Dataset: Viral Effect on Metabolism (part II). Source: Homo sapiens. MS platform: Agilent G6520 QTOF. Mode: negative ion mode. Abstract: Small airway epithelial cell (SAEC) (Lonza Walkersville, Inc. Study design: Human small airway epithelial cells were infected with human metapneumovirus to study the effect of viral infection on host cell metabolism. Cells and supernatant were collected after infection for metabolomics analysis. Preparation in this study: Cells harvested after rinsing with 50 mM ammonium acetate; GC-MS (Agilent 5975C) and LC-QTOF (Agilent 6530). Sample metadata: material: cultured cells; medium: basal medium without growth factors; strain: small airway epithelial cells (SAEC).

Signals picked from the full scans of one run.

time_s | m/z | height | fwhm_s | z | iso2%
222 | 847.565 | 9.5e3 | 16 | 1 | 37
222 | 328.227 | 8.2e3 | 14 | - | -
222 | 101.025 | 5.1e3 | 45 | - | -
224 | 113.024 | 1.1e4 | 90 | 1 | -
225 | 819.537 | 7.5e3 | 14 | 1 | -
226 | 835.533 | 1.5e5 | 15 | 1 | 13
226 | 833.518 | 1.2e5 | 15 | 1 | -
226 | 281.249 | 1.1e5 | 13 | 1 | -
226 | 831.502 | 1.6e4 | 15 | 1 | -
226 | 269.248 | 1.0e4 | 13 | 1 | -
226 | 821.551 | 9.7e3 | 15 | 1 | 19
226 | 386.272 | 4.6e3 | 15 | 1 | -
228 | 279.232 | 1.3e4 | 14 | 1 | -
228 | 166.051 | 5.5e3 | 10 | - | -
229 | 271.228 | 4.5e3 | 16 | - | -
230 | 807.502 | 6.7e4 | 14 | 1 | 20
230 | 793.522 | 7.4e3 | 14 | 1 | -
232 | 255.233 | 6.7e5 | 13 | 1 | 2
232 | 805.486 | 1.6e4 | 15 | 1 | -
232 | 351.221 | 6.5e3 | 13 | 1 | -
232 | 449.293 | 4.6e3 | 16 | 1 | 16
234 | 481.318 | 8.1e3 | 16 | 1 | -
235 | 297.243 | 2.1e4 | 18 | 1 | -
235 | 779.470 | 5.6e3 | 14 | 1 | -
237 | 253.217 | 3.5e4 | 15 | 1 | -
238 | 358.241 | 1.0e4 | 15 | - | -
239 | 241.217 | 1.3e4 | 16 | 1 | -
240 | 509.288 | 2.0e4 | 17 | 1 | -
242 | 336.250 | 7.5e3 | 55 | - | -
243 | 176.045 | 2.2e4 | 337 | - | -
245 | 310.133 | 7.8e3 | 28 | - | -
247 | 227.202 | 3.3e4 | 15 | 1 | -
247 | 314.104 | 4.9e3 | 67 | - | -
249 | 343.155 | 1.2e4 | 57 | - | -
250 | 175.043 | 1.7e5 | 327 | - | -
250 | 328.143 | 6.1e4 | 55 | - | -
250 | 193.054 | 1.5e4 | 329 | - | -
250 | 269.215 | 8.4e3 | 21 | - | -
250 | 234.042 | 5.2e3 | 45 | - | -
250 | 481.253 | 4.4e3 | 19 | 1 | -
250 | 211.065 | 4.3e3 | 290 | - | -
251 | 116.072 | 2.3e6 | 60 | - | -
251 | 255.133 | 4.6e4 | 58 | - | -
251 | 118.077 | 1.4e4 | 60 | - | -
254 | 156.064 | 9.6e3 | 65 | - | -
255 | 299.259 | 1.1e5 | 18 | 1 | 3
255 | 342.153 | 6.0e4 | 40 | - | -
255 | 329.145 | 1.2e4 | 55 | - | -
255 | 256.136 | 6.1e3 | 59 | 1 | -
257 | 458.187 | 3.0e5 | 40 | 1 | 4
257 | 117.075 | 1.3e5 | 60 | - | -
257 | 271.104 | 1.4e4 | 60 | - | -
257 | 209.069 | 5.8e3 | 340 | - | -
259 | 377.085 | 1.7e5 | 56 | 1 | 35
259 | 597.247 | 9.3e3 | 49 | - | -
262 | 480.169 | 2.5e4 | 67 | 1 | 6
264 | 343.114 | 1.7e4 | 43 | - | -
264 | 496.143 | 6.1e3 | 67 | - | -
265 | 199.170 | 7.9e3 | 21 | - | -
265 | 244.138 | 5.9e3 | 18 | - | -
266 | 822.285 | 8.3e3 | 40 | 1 | 14
268 | 207.069 | 1.1e5 | 337 | - | -
269 | 177.042 | 8.3e3 | 331 | - | -
271 | 208.071 | 1.5e4 | 333 | - | -
274 | 683.224 | 1.1e5 | 35 | 1 | 8
274 | 706.209 | 6.9e3 | 31 | - | -
275 | 341.109 | 5.9e5 | 57 | 1 | 3
276 | 721.180 | 5.9e3 | 34 | 1 | -
277 | 705.206 | 2.2e4 | 31 | - | -
277 | 456.172 | 8.2e3 | 46 | 1 | -
277 | 399.071 | 4.7e3 | 17 | - | -
278 | 363.090 | 3.1e4 | 55 | 1 | -
278 | 399.075 | 4.4e3 | 17 | 1 | -
279 | 401.129 | 4.5e4 | 28 | 1 | -
280 | 239.077 | 8.4e3 | 45 | 1 | -
280 | 506.187 | 8.3e3 | 14 | 1 | -
280 | 423.107 | 5.0e3 | 20 | - | -
281 | 404.103 | 3.6e4 | 54 | - | -
281 | 171.139 | 6.6e3 | 40 | - | -
284 | 164.072 | 3.8e4 | 34 | 1 | -
285 | 114.056 | 3.6e4 | 64 | - | -
285 | 545.197 | 1.4e4 | 15 | 1 | -
285 | 1040.038 | 1.3e4 | 4 | 1 | -
285 | 1176.235 | 8.4e3 | 5 | 1 | -
285 | 490.159 | 8.2e3 | 12 | 1 | 15
286 | 253.122 | 1.1e4 | 24 | - | -
288 | 148.044 | 1.9e4 | 41 | 1 | -
288 | 1151.705 | 1.1e4 | 37 | 1 | 44
288 | 405.107 | 5.4e3 | 60 | - | -
289 | 253.074 | 6.2e3 | 50 | - | -
296 | 157.123 | 1.9e4 | 38 | - | -
297 | 285.046 | 5.8e3 | 187 | - | -
298 | 225.070 | 1.0e4 | 30 | - | -
298 | 415.153 | 5.6e3 | 33 | - | -
300 | 203.083 | 1.0e5 | 32 | 1 | 2
304 | 138.020 | 7.8e3 | 14 | 1 | -
306 | 129.056 | 1.7e4 | 53 | - | -
311 | 599.319 | 1.3e4 | 39 | 1 | 10
324 | 233.046 | 1.1e4 | 114 | - | -
324 | 840.574 | 8.1e3 | 21 | 1 | -
